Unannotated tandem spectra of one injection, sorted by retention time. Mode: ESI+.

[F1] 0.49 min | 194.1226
  155.9724 | 45
  154.0911 | 26
  136.9801 | 26
  136.0474 | 54
  135.0441 | 100
  134.9431 | 25
  113.9851 | 28
  107.0251 | 32
  100.0385 | 29
  98.9753 | 39
  97.9922 | 25
  84.9588 | 40
  83.9326 | 24
  80.9952 | 38

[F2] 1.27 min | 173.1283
  160.9909 | 24
  139.9205 | 31
  128.9924 | 26
  118.9825 | 24
  105.0517 | 32
  90.9037 | 77
  89.9392 | 30
  88.9740 | 24
  84.9590 | 100
  84.9384 | 28
  74.9344 | 28
  72.9370 | 72
  71.9276 | 54
  69.9712 | 23

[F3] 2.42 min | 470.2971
  470.2966 | 100
  454.2649 | 5
  397.0078 | 4
  369.2620 | 4
  366.2027 | 6
  358.2188 | 3
  357.2083 | 10
  356.6989 | 6
  342.0344 | 4
  324.2323 | 6
  214.1186 | 4
  211.1445 | 5
  197.1349 | 3
  183.1454 | 4

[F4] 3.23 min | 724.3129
  724.3096 | 100
  706.2958 | 26
  623.9689 | 31
  620.2808 | 26
  619.2601 | 41
  611.0645 | 26
  601.2551 | 30
  594.8982 | 22
  593.6162 | 22
  592.3840 | 24
  527.6927 | 25
  438.2044 | 39
  437.2083 | 99
  250.0775 | 26

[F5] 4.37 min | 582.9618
  582.9611 | 11
  527.9342 | 6
  527.6010 | 7
  495.5837 | 4
  495.2502 | 4
  450.7195 | 5
  386.1866 | 7
  385.6850 | 12
  371.6884 | 6
  264.1422 | 18
  263.1390 | 100
  70.0653 | 11

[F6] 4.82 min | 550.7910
  365.2183 | 17
  337.2237 | 10
  263.1391 | 8
  245.1287 | 4
  235.1437 | 12
  231.1167 | 10
  230.1135 | 100
  217.1336 | 4
  213.0871 | 5
  136.0761 | 6
  70.0653 | 15

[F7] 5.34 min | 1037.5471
  828.4313 | 12
  827.4295 | 47
  709.3854 | 8
  640.3651 | 10
  636.8551 | 20
  636.3539 | 58
  635.8518 | 79
  583.3226 | 21
  373.1718 | 11
  323.1722 | 7
  246.1160 | 8
  245.1132 | 100
  120.0811 | 22
  104.0532 | 8

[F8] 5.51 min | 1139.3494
  787.4340 | 14
  642.3699 | 9
  641.3682 | 33
  640.3654 | 100
  543.3133 | 10
  491.2605 | 40
  410.2034 | 14
  392.1920 | 18
  323.1711 | 23
  318.2025 | 9
  231.1708 | 11
  201.1233 | 12
  187.1074 | 8
  72.0808 | 10

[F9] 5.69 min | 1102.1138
  1058.5339 | 12
  1057.5398 | 17
  1047.6318 | 6
  1046.6261 | 5
  809.4169 | 5
  751.4304 | 4
  603.2788 | 10
  583.3231 | 16
  477.2202 | 8
  476.2239 | 25
  475.2223 | 100
  327.1747 | 7
  326.1712 | 37
  227.1026 | 10

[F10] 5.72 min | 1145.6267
  1145.6276 | 24
  1040.5756 | 21
  1039.5760 | 49
  743.4032 | 31
  640.3632 | 25
  585.3249 | 19
  583.3265 | 32
  533.2676 | 24
  457.2627 | 100
  452.2834 | 19
  420.1866 | 55
  326.1689 | 69
  292.1290 | 17
  70.0653 | 17

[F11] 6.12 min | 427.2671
  427.2676 | 100
  425.2066 | 14
  285.0896 | 17
  265.1019 | 15
  261.0949 | 14
  256.9206 | 16
  241.9903 | 18
  236.1605 | 14
  213.1486 | 29
  193.0934 | 18
  185.8915 | 21
  185.1154 | 15
  111.0441 | 15
  71.0845 | 14

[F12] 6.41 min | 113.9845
  100.1184 | 7
  99.9505 | 7
  98.9757 | 21
  88.9893 | 12
  84.0788 | 10
  77.0430 | 20
  76.9338 | 14
  74.9370 | 12
  72.9365 | 100
  71.9437 | 10
  69.0714 | 11
  68.9675 | 8
  56.9663 | 10

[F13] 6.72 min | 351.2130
  351.2138 | 100
  267.0743 | 12
  257.0594 | 12
  245.1593 | 15
  230.0389 | 14
  225.9779 | 12
  223.9501 | 14
  197.9281 | 13
  184.9852 | 18
  157.0167 | 12
  147.9566 | 13
  144.9112 | 15
  131.0018 | 21
  71.9507 | 15

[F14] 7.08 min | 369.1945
  369.1945 | 100
  257.1052 | 27
  244.9214 | 14
  241.1269 | 14
  239.1068 | 13
  239.0932 | 13
  232.9038 | 14
  221.0810 | 13
  221.0473 | 15
  201.9055 | 12
  171.0654 | 13
  115.0301 | 13
  105.0708 | 13
  80.9478 | 19

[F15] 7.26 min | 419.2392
  419.2392 | 100
  417.2834 | 21
  345.0723 | 6
  343.0084 | 7
  332.1632 | 5
  319.8333 | 5
  298.0128 | 6
  292.8397 | 5
  210.9692 | 5
  186.0659 | 5
  181.9274 | 5
  177.1266 | 5
  158.9432 | 5
  82.0263 | 6

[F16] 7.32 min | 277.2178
  275.2769 | 70
  274.2736 | 100
  222.1507 | 19
  211.2041 | 16
  198.9146 | 15
  197.9091 | 13
  173.0475 | 15
  149.0254 | 34
  135.0022 | 14
  131.0003 | 14
  109.0992 | 23
  99.9875 | 16
  84.9590 | 24
  80.9467 | 25

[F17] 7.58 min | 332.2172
  332.2183 | 100
  330.3407 | 31
  330.2061 | 18
  329.2254 | 16
  295.2230 | 29
  275.0586 | 16
  273.1405 | 15
  261.1333 | 23
  246.0330 | 15
  226.1436 | 28
  180.0979 | 16
  135.0050 | 15
  109.1016 | 18
  107.0481 | 16

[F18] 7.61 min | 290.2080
  290.2098 | 100
  287.1786 | 15
  261.0655 | 11
  250.9335 | 13
  250.0123 | 14
  249.2321 | 24
  221.1158 | 11
  181.9838 | 10
  181.0260 | 11
  161.0251 | 14
  161.0027 | 11
  143.9975 | 12
  102.9704 | 11
  83.0854 | 12

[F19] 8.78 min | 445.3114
  445.3129 | 100
  443.2919 | 47
  443.2404 | 10
  438.2172 | 10
  422.3126 | 12
  405.0202 | 10
  399.7632 | 10
  390.4690 | 12
  387.1175 | 14
  376.8173 | 10
  371.2199 | 11
  364.2189 | 10
  340.0139 | 12
  159.0665 | 14

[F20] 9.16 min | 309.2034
  303.1174 | 38
  218.8694 | 40
  213.9112 | 37
  185.1517 | 39
  149.0238 | 45
  147.1178 | 38
  145.0221 | 54
  124.0861 | 48
  124.0082 | 39
  122.0604 | 37
  107.0831 | 54
  101.9501 | 39
  91.0542 | 100
  57.0706 | 38

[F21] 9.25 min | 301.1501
  299.2195 | 55
  299.1784 | 42
  299.1661 | 49
  280.7159 | 47
  263.2394 | 69
  257.1413 | 61
  240.1360 | 71
  239.1314 | 61
  193.1594 | 48
  184.8878 | 70
  109.1005 | 44
  83.0857 | 62
  81.0701 | 100
  71.0862 | 36

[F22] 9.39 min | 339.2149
  321.2061 | 100
  254.8665 | 54
  201.1359 | 50
  188.8985 | 54
  182.1642 | 59
  177.1176 | 59
  174.0010 | 49
  173.0074 | 68
  137.0268 | 64
  115.9659 | 49
  95.0851 | 68
  85.1045 | 82
  69.0702 | 73
  66.0341 | 51

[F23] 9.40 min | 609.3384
  609.3381 | 100
  607.3232 | 14
  447.1469 | 2
  429.6732 | 2
  421.1794 | 2
  371.0064 | 2
  367.9387 | 2
  355.1573 | 2
  184.0750 | 2
  135.0020 | 2
  129.9857 | 3
  123.1143 | 2
  107.9679 | 2
  64.9785 | 2

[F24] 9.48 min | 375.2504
  375.2544 | 100
  373.2639 | 18
  355.2206 | 17
  282.2801 | 22
  258.0164 | 17
  248.1029 | 26
  244.8838 | 19
  204.9087 | 18
  197.9747 | 17
  186.1404 | 18
  181.0506 | 20
  174.8844 | 18
  85.0275 | 24
  84.9604 | 31

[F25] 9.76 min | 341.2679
  341.2658 | 100
  299.2797 | 28
  298.2701 | 42
  283.1683 | 26
  256.2704 | 28
  233.9001 | 28
  153.0526 | 31
  152.9962 | 30
  140.0507 | 39
  135.0021 | 36
  107.0854 | 26
  88.0753 | 61
  83.0833 | 48
  80.9468 | 49

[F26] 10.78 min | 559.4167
  559.4158 | 100
  557.4490 | 5
  557.3737 | 9
  515.4224 | 6
  502.3209 | 5
  391.8083 | 5
  352.9004 | 7
  343.9839 | 4
  268.9592 | 4
  265.9618 | 13
  255.9343 | 7
  226.9511 | 9
  216.9230 | 7
  129.9923 | 7

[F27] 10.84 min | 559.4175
  559.4177 | 100
  395.2766 | 3
  334.2409 | 1
  313.8224 | 1
  285.8162 | 2
  265.9662 | 1
  227.9816 | 1
  226.9495 | 1
  158.9662 | 1
  132.9877 | 1
  129.9876 | 5
  90.9766 | 1
  82.9459 | 2
  80.9460 | 2

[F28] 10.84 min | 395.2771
  395.2726 | 29
  393.2313 | 22
  393.2094 | 38
  226.9523 | 35
  184.8876 | 22
  158.9632 | 40
  149.0246 | 20
  135.0012 | 25
  134.0908 | 14
  132.9877 | 20
  129.9877 | 32
  90.9766 | 100
  83.0851 | 16
  80.9480 | 22

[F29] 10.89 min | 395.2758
  393.2098 | 100
  209.0844 | 20
  195.0657 | 23
  186.9805 | 40
  185.0097 | 26
  184.9853 | 20
  184.8880 | 71
  177.0034 | 20
  173.0110 | 27
  172.9900 | 25
  135.0027 | 27
  126.9687 | 19
  115.9659 | 21
  90.9776 | 39

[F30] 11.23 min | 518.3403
  518.3416 | 100
  515.4069 | 8
  463.3305 | 8
  343.2258 | 6
  265.9601 | 5
  238.1026 | 4
  236.9841 | 5
  226.9502 | 7
  216.9216 | 8
  188.1063 | 6
  180.1059 | 4
  157.0835 | 5
  145.9624 | 5
  129.9883 | 8

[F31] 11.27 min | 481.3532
  481.3477 | 100
  479.3398 | 16
  479.2437 | 5
  435.3093 | 7
  407.2741 | 5
  318.2357 | 5
  305.2097 | 8
  263.1981 | 12
  261.1331 | 6
  236.9848 | 6
  151.9691 | 6
  135.0036 | 10
  129.9861 | 19
  80.9467 | 7

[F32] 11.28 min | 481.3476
  481.3490 | 100
  479.2534 | 3
  435.3087 | 5
  407.2711 | 3
  370.2271 | 3
  369.2231 | 6
  329.1663 | 4
  179.1062 | 4
  136.0078 | 4
  135.0043 | 6
  132.9868 | 4
  129.9890 | 7
  90.9767 | 4
  85.9980 | 5

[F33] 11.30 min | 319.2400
  319.2431 | 100
  317.2265 | 13
  317.1575 | 3
  317.1239 | 7
  316.2248 | 12
  316.1842 | 3
  256.2689 | 4
  250.1762 | 5
  232.0913 | 4
  194.1122 | 3
  185.1133 | 3
  184.8876 | 6
  129.9867 | 11
  80.9483 | 10

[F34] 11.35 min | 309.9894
  308.2175 | 19
  307.2213 | 13
  307.1961 | 21
  307.1485 | 10
  241.9993 | 13
  158.9646 | 15
  139.1116 | 11
  135.0031 | 100
  129.9908 | 10
  128.1061 | 9
  107.9667 | 11
  90.9768 | 15
  80.9476 | 11
  71.0844 | 8

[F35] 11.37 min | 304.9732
  303.1411 | 24
  302.3036 | 29
  302.2685 | 14
  286.1682 | 4
  256.9093 | 4
  247.0912 | 5
  237.1436 | 4
  236.9878 | 5
  161.0573 | 4
  151.9701 | 5
  132.9871 | 10
  129.9880 | 100
  90.9781 | 9
  85.9972 | 22

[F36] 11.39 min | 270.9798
  256.2658 | 9
  254.2477 | 7
  230.1360 | 8
  213.1044 | 4
  202.1438 | 4
  185.1127 | 4
  135.0032 | 100
  129.9866 | 5
  106.0851 | 6
  85.9971 | 8
  80.9475 | 4
  71.0827 | 7

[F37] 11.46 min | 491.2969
  489.3640 | 10
  489.3374 | 12
  488.3636 | 5
  425.3126 | 8
  424.3159 | 11
  423.3082 | 100
  357.1444 | 4
  226.9507 | 7
  218.2279 | 5
  216.9232 | 11
  175.9541 | 5
  129.9889 | 6
  90.9767 | 26

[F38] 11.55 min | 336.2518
  334.2412 | 8
  161.0185 | 10
  135.0034 | 44
  132.9883 | 8
  130.9920 | 12
  129.9881 | 100
  119.0842 | 9
  93.0595 | 9
  92.0580 | 29
  91.0534 | 19
  90.9767 | 53
  85.9974 | 77
  85.9551 | 9
  62.9806 | 18

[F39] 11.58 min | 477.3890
  477.3910 | 100
  475.4178 | 6
  475.2936 | 4
  413.2662 | 25
  343.9798 | 4
  339.1592 | 4
  305.9783 | 4
  302.2436 | 4
  270.9755 | 4
  236.9838 | 4
  232.0908 | 4
  226.9545 | 4
  197.9812 | 4
  135.0046 | 4

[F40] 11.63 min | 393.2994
  393.2953 | 44
  356.2876 | 12
  335.1770 | 12
  244.0587 | 11
  240.0585 | 12
  226.9515 | 23
  172.1143 | 11
  158.9637 | 29
  149.0235 | 100
  135.0039 | 18
  129.9877 | 17
  117.0676 | 13
  101.0726 | 16
  90.9778 | 69

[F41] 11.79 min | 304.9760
  303.3083 | 6
  303.1713 | 7
  303.1425 | 14
  303.1147 | 7
  302.3058 | 30
  302.2073 | 5
  218.0777 | 4
  151.9686 | 10
  130.9914 | 7
  129.9878 | 100
  90.9761 | 8
  85.9976 | 24

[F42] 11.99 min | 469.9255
  468.4155 | 4
  468.3294 | 5
  467.8155 | 4
  467.3318 | 7
  304.9737 | 4
  266.9663 | 5
  265.9621 | 100
  236.9843 | 7
  226.9519 | 18
  197.9740 | 8
  129.9877 | 13

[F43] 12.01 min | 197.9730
  195.1264 | 5
  146.0845 | 5
  129.9872 | 52
  112.0860 | 5
  90.9770 | 8
  85.9977 | 100
  83.0857 | 4
  62.9806 | 7

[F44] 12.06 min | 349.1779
  347.3203 | 17
  347.2350 | 14
  347.1768 | 15
  346.3091 | 100
  346.2740 | 17
  346.2386 | 10
  302.2429 | 12
  265.9599 | 10
  251.1077 | 10
  175.0329 | 14
  163.0333 | 10
  135.0039 | 18
  129.9881 | 22
  91.0535 | 17

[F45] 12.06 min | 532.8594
  532.8586 | 100
  531.3455 | 8
  531.2593 | 4
  530.8726 | 3
  530.4672 | 3
  362.9240 | 5
  315.0057 | 3
  294.9497 | 4
  265.9616 | 5
  227.9543 | 5
  226.9510 | 37
  188.0999 | 3
  144.0773 | 3
  135.0024 | 4

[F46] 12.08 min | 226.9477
  212.0913 | 4
  196.1106 | 5
  189.1154 | 6
  186.0860 | 5
  185.1010 | 5
  149.0699 | 4
  148.0863 | 14
  131.0601 | 12
  129.0688 | 7
  126.9690 | 6
  115.9667 | 6
  90.9765 | 100
  83.0814 | 4
  67.0539 | 5

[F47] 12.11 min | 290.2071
  290.2094 | 100
  288.2680 | 11
  288.1978 | 11
  288.1626 | 9
  287.1406 | 10
  224.9694 | 7
  180.1011 | 9
  162.0915 | 7
  158.9639 | 16
  156.9861 | 9
  155.0169 | 7
  135.0052 | 11
  124.0880 | 8
  90.9769 | 16

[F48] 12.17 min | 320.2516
  256.2660 | 18
  239.1127 | 27
  233.0943 | 19
  226.1818 | 25
  218.0950 | 22
  208.1214 | 22
  175.1236 | 24
  149.0970 | 17
  136.0812 | 51
  129.9868 | 100
  105.0722 | 21
  92.0580 | 37
  91.0550 | 27
  85.0995 | 22

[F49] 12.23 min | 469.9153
  467.8104 | 9
  467.3243 | 6
  466.8209 | 6
  336.2483 | 8
  318.2357 | 4
  304.9695 | 10
  268.9628 | 5
  266.9648 | 6
  265.9622 | 100
  237.9650 | 5
  236.9860 | 8
  226.9494 | 31
  197.9737 | 5
  129.9894 | 13

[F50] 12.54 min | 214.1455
  214.1417 | 100
  185.1665 | 24
  172.0858 | 56
  160.0716 | 30
  149.0815 | 24
  139.9996 | 26
  135.0639 | 26
  134.0717 | 22
  129.9856 | 51
  128.0491 | 22
  118.0623 | 22
  107.9679 | 45
  85.9964 | 82
  80.9483 | 33

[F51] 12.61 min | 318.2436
  318.2401 | 100
  316.2245 | 7
  316.1790 | 2
  315.2104 | 2
  315.1814 | 2
  315.1180 | 1
  250.1749 | 1
  233.0929 | 1
  232.0915 | 1
  193.0492 | 1
  187.1291 | 1
  107.9686 | 1
  82.0249 | 1
  64.9780 | 1

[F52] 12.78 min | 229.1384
  173.0815 | 11
  172.0879 | 11
  149.0708 | 8
  148.0869 | 22
  147.0930 | 8
  147.0690 | 6
  145.0766 | 11
  144.0800 | 7
  116.1073 | 8
  107.0618 | 13
  90.9772 | 100
  85.0834 | 7
  74.0587 | 6
  71.0853 | 11

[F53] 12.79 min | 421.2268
  421.2326 | 100
  419.3352 | 10
  419.2788 | 8
  354.0210 | 5
  337.2499 | 6
  336.2499 | 6
  321.1447 | 5
  318.2461 | 5
  285.0677 | 5
  270.9578 | 5
  265.9631 | 14
  158.9621 | 6
  135.0040 | 7
  129.9872 | 8

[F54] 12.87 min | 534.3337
  534.3284 | 12
  532.4925 | 9
  532.3909 | 23
  532.3605 | 12
  531.3821 | 45
  470.0761 | 10
  450.3625 | 26
  449.3600 | 100
  321.2378 | 8
  309.3183 | 9
  259.0267 | 8
  129.9899 | 11
  109.9763 | 10
  107.9660 | 36

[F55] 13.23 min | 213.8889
  131.9284 | 19
  128.9995 | 16
  114.9851 | 17
  100.9332 | 18
  98.9749 | 21
  97.9679 | 31
  96.9376 | 17
  90.9050 | 21
  86.9523 | 25
  84.9594 | 56
  72.9371 | 100
  70.9577 | 43
  67.9350 | 26
  55.9334 | 17

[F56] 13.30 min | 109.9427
  100.9444 | 12
  99.9487 | 11
  98.9748 | 12
  98.0002 | 10
  88.0041 | 21
  78.9995 | 13
  77.9978 | 17
  72.9369 | 100
  71.9530 | 10
  71.9288 | 27
  70.9573 | 13
  70.9430 | 14
  68.9937 | 19
  55.9350 | 10

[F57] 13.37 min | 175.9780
  140.9504 | 8
  112.9579 | 10
  95.9712 | 9
  92.9013 | 50
  90.9034 | 30
  89.9391 | 11
  84.9599 | 19
  82.9803 | 9
  74.9341 | 17
  72.9373 | 100
  71.9284 | 31
  70.9407 | 11
  56.9428 | 10
  55.9344 | 16

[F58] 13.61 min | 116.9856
  113.9621 | 18
  107.9504 | 27
  100.9943 | 13
  91.0535 | 14
  78.9860 | 36
  77.9332 | 13
  76.9318 | 21
  74.9368 | 44
  73.9329 | 12
  72.9365 | 100
  58.0643 | 26
  57.9365 | 17
  56.9659 | 20
  55.9360 | 18

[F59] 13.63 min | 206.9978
  157.9655 | 21
  149.0194 | 15
  117.9338 | 23
  115.9778 | 15
  114.9841 | 21
  105.9346 | 17
  100.9311 | 53
  98.9749 | 16
  90.9494 | 19
  84.9597 | 23
  74.9526 | 19
  72.9359 | 100
  71.9290 | 30
  55.9346 | 34

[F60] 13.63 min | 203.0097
  159.9691 | 27
  158.9743 | 37
  145.9291 | 30
  141.9589 | 100
  128.9498 | 28
  117.9357 | 39
  115.9807 | 33
  114.9851 | 61
  113.9639 | 26
  105.9358 | 22
  100.9326 | 22
  97.9686 | 93
  84.9600 | 73
  72.9371 | 62

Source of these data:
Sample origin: Penicillium atramentosum
Instrument: impact
Strain: RS17
Medium: cheese curd agar
Treatment: monoculture (no partner)
Data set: Fungi IKproject pooledbiologicalreplicates MS2
Keywords: fungi
Accession: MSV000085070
